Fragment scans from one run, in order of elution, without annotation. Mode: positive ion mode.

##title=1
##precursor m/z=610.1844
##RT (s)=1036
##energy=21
  m/z (Th)         RA
    73.047         12
    74.096         15
   164.985         10
   167.065         10
   221.085         15
   333.329          9
   355.070         72
   472.660         10
   537.534         13
   610.184        100

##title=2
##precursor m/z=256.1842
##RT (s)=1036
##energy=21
  m/z (Th)         RA
    88.076          1
   125.107          1
   194.009          4
   256.184        100

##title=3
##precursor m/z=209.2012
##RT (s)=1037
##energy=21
  m/z (Th)         RA
   149.023          5
   209.201        100

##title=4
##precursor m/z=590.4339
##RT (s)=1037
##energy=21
  m/z (Th)         RA
   102.128        100
   190.238         15
   448.901         20
   590.432         35

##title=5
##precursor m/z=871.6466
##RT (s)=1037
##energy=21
  m/z (Th)         RA
    91.894         14
   205.177         13
   205.915         13
   209.201        100
   399.093         15
   479.007         14
   602.396         13
   627.447         13
   664.420         16
   701.482         14

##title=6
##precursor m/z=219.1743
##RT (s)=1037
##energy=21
  m/z (Th)         RA
   177.091          2
   219.174        100

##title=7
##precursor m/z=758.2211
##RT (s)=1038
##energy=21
  m/z (Th)         RA
   149.045          8
   281.051         16
   299.062         33
   341.018          8
   355.070         12
   359.028         14
   415.037         13
   429.088         16
   503.107         12
   758.221        100

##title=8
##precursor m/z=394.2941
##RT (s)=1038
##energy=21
  m/z (Th)         RA
    52.959         38
   109.100         34
   149.024         42
   150.027         63
   195.122         40
   209.117        100
   327.060         39
   394.298         59

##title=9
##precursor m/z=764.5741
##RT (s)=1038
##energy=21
  m/z (Th)         RA
   102.128        100
   764.574         37

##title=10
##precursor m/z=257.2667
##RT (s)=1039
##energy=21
  m/z (Th)         RA
    66.010          1
    78.975          1
   192.008          1
   195.013          2
   196.006          2
   221.188          1
   257.267        100

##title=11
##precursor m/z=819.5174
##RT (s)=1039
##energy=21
  m/z (Th)         RA
   156.138         46
   156.175        100
   197.907         35
   198.022         33
   232.234         33
   245.224         34
   269.215         37
   523.109         43
   536.591         42

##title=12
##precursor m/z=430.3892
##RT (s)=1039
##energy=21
  m/z (Th)         RA
    51.929          6
    60.081         19
    64.977         20
    98.984          8
   110.077          6
   118.092          6
   158.964        100
   163.079          6
   403.829          6
   430.387          9

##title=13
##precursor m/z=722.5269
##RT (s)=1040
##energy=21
  m/z (Th)         RA
   105.104          2
   406.916          2
   414.091          2
   495.266          6
   512.865          3
   551.328         18
   555.375          2
   607.391         27
   663.453         37
   722.526        100

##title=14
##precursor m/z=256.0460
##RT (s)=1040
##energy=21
  m/z (Th)         RA
   125.107         10
   194.009         62
   256.046        100

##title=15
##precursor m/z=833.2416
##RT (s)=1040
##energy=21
  m/z (Th)         RA
   172.169         85
   258.760         28
   355.071        100
   356.072         47
   357.068         44
   372.461         32
   430.994         31
   515.320         32
   526.093         29
   687.875         30

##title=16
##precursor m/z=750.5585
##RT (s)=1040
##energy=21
  m/z (Th)         RA
    88.112        100
   750.558         60

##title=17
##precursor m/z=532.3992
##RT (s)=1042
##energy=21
  m/z (Th)         RA
    70.917         26
   142.123        100
   154.853         24
   200.928         25
   297.082         27
   399.225         27
   473.945         26
   476.401         28
   496.731         28
   513.213         25

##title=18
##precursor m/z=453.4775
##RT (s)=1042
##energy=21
  m/z (Th)         RA
    60.081        100
    67.014         25
   202.090         40
   213.951         28
   266.866         27
   373.107         31

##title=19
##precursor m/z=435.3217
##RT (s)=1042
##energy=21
  m/z (Th)         RA
   102.128         24
   135.831         29
   141.184         20
   306.224         23
   338.333         26
   435.325        100

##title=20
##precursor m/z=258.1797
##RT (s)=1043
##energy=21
  m/z (Th)         RA
    95.002          3
   100.968          4
   171.963          3
   196.005         10
   202.090          5
   206.764          4
   254.313          4
   258.179        100

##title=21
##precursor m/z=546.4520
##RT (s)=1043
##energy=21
  m/z (Th)         RA
   102.128         39
   106.043         31
   156.139        100
   186.935         33
   225.281         32
   242.003         34
   245.109         36
   346.380         39

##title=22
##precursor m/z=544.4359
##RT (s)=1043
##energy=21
  m/z (Th)         RA
    78.995         47
    92.994         57
   115.025         50
   154.160         72
   227.083        100
   332.239         49
   363.108         61
   425.523         60
   465.802         54
   468.164         52

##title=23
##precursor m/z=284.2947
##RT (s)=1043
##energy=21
  m/z (Th)         RA
   284.055          1
   284.294        100

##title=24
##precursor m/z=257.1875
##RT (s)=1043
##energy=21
  m/z (Th)         RA
    61.904          1
    62.929          1
    71.996          1
   130.981          1
   195.013          3
   257.187        100

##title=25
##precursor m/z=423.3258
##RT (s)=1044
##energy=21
  m/z (Th)         RA
   118.076          5
   203.176          5
   407.047          6
   423.325        100

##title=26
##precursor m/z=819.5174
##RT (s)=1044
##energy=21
  m/z (Th)         RA
    95.028         82
   213.155         90
   275.758         80
   341.007         85
   741.042        100

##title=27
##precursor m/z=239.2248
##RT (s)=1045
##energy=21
  m/z (Th)         RA
    63.948          5
    89.060         12
   102.128        100

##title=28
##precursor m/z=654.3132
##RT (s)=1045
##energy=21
  m/z (Th)         RA
    88.112        100
   263.783         15
   298.777         14
   315.207         15
   541.030         16

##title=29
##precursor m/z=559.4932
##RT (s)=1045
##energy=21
  m/z (Th)         RA
   100.065         59
   135.899         65
   340.776         55
   416.800         57
   517.447        100

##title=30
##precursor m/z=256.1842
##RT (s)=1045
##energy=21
  m/z (Th)         RA
   125.107          1
   194.009          5
   256.184        100

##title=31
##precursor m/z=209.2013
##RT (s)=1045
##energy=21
  m/z (Th)         RA
   149.023          4
   167.035          1
   209.201        100

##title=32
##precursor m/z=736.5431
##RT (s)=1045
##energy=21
  m/z (Th)         RA
   202.787          3
   254.874          3
   368.011          3
   452.888          3
   551.330         10
   573.684          3
   607.392         19
   638.296          3
   663.453         15
   736.542        100

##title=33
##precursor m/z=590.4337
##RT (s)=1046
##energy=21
  m/z (Th)         RA
    82.107         16
    96.958         16
   102.128        100
   142.105         16
   178.053         16
   267.882         16
   367.928         14
   567.452         16
   590.429         23

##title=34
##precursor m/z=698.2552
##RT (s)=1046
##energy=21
  m/z (Th)         RA
    74.096         43
   102.128         25
   221.085         45
   239.095         41
   295.104         37
   369.123         30
   380.115         23
   386.936         22
   617.205         30
   698.255        100

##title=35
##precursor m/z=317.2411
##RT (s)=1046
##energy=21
  m/z (Th)         RA
   102.128        100
   103.881          8
   137.970          7
   195.967          7
   223.013          8
   228.092          7

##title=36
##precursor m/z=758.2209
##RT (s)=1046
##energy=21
  m/z (Th)         RA
   149.045          9
   221.084          9
   281.051         15
   299.062         30
   355.070         12
   359.028         11
   415.037         12
   429.088         10
   503.108         11
   758.221        100

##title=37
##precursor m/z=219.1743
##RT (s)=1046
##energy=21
  m/z (Th)         RA
   118.055          2
   125.871          2
   175.145          2
   186.803          2
   219.174        100

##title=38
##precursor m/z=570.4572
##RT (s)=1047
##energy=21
  m/z (Th)         RA
    89.060         43
   133.086         36
   137.973         14
   144.939         14
   204.211         15
   371.229         34
   382.849         15
   407.400         14
   570.457        100

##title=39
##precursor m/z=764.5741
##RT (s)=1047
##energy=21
  m/z (Th)         RA
   102.128        100
   764.574         34

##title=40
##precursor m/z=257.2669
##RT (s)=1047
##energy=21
  m/z (Th)         RA
    81.919          1
   195.013          4
   196.005          3
   200.847          1
   257.267        100

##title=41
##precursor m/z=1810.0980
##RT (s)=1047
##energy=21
  m/z (Th)         RA
   198.717         81
   203.277         81
   246.220         93
   278.012         94
   355.228         84
   609.732         86
   636.674         93
  1000.094         95
  1000.786        100
  1159.706         85

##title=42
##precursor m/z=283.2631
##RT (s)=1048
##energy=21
  m/z (Th)         RA
    89.060          7
   133.086          7
   180.859          5
   283.262        100

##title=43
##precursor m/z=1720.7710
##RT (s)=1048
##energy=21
  m/z (Th)         RA
   161.201         72
   171.824        100
   195.344         82
   201.070         73
   343.871         77
   446.709         75
   767.720         85

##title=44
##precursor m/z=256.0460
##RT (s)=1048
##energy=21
  m/z (Th)         RA
   125.107         11
   194.009         65
   256.046        100

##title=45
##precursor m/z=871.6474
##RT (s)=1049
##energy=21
  m/z (Th)         RA
   108.082          9
   202.060         13
   209.201        100
   236.810         11
   263.807          9
   290.071          9
   426.795         10
   460.683         10
   622.151          9

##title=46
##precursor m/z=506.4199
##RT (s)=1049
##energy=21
  m/z (Th)         RA
    56.924         73
    93.076         71
   102.128        100
   116.107         89
   252.075         76
   260.881         69
   390.201         80
   436.430         66
   443.373         72
   464.102         66

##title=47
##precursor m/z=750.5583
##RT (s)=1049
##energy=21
  m/z (Th)         RA
    88.112        100
   750.558         62

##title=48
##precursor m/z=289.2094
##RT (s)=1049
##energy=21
  m/z (Th)         RA
    88.112        100
   109.082         12
   118.151         12
   251.793         12
   276.267         12

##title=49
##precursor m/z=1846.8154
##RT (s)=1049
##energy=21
  m/z (Th)         RA
   153.656         70
   166.818         67
   184.043         85
   189.499         79
   437.242         72
   589.421         84
   622.113         76
   900.067         76
  1312.950        100
  1359.126         80

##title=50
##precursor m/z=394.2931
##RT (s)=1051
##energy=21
  m/z (Th)         RA
   122.115         32
   123.908         33
   133.033         31
   149.023         38
   150.027         50
   151.078         35
   209.117        100
   224.888         32
   374.191         32

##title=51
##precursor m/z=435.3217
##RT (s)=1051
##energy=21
  m/z (Th)         RA
   155.198         25
   236.971         23
   255.849         28
   279.873         26
   282.783         23
   303.736         22
   349.014         24
   435.325        100

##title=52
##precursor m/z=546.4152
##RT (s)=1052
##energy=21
  m/z (Th)         RA
    66.999         35
   103.051         37
   103.080         45
   134.082         44
   156.138        100
   161.180         38
   372.456         44
   460.048         41

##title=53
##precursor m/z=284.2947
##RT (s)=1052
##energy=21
  m/z (Th)         RA
    88.076          1
   284.295        100

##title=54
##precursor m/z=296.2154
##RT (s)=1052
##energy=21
  m/z (Th)         RA
   125.107         20
   207.186         43
   296.215        100

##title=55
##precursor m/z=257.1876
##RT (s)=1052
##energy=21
  m/z (Th)         RA
    88.095          1
   182.826          1
   195.012          3
   257.188        100

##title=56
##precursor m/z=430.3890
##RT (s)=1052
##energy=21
  m/z (Th)         RA
    55.902          6
    57.905          6
    60.081         14
    64.977         13
    88.099          6
   158.964        100
   349.323          6
   430.389         10

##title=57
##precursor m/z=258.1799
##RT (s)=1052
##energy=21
  m/z (Th)         RA
   122.845          3
   152.186          3
   196.005         10
   258.179        100

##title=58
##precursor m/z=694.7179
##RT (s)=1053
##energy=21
  m/z (Th)         RA
   102.128        100
   103.055         16
   532.319         16
   537.144         19
   558.731         18
   593.596         23

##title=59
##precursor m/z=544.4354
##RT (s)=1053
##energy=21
  m/z (Th)         RA
    90.917         38
   105.906         38
   203.070         40
   206.096         55
   225.064         44
   227.084        100
   357.056         45
   394.078         45

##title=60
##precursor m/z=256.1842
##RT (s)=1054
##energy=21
  m/z (Th)         RA
   125.107          1
   194.009          4
   256.184        100

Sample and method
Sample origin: Homo sapiens; human cytomegalovirus
Instrument: Thermo Orbitrap Exploris 240
Time: 72 hours post infection
Treatment: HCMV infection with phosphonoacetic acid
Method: positive mode, reversed phase C18
Material: cultured primary fibroblast cells
Dose: 100 ug/mL
Strain: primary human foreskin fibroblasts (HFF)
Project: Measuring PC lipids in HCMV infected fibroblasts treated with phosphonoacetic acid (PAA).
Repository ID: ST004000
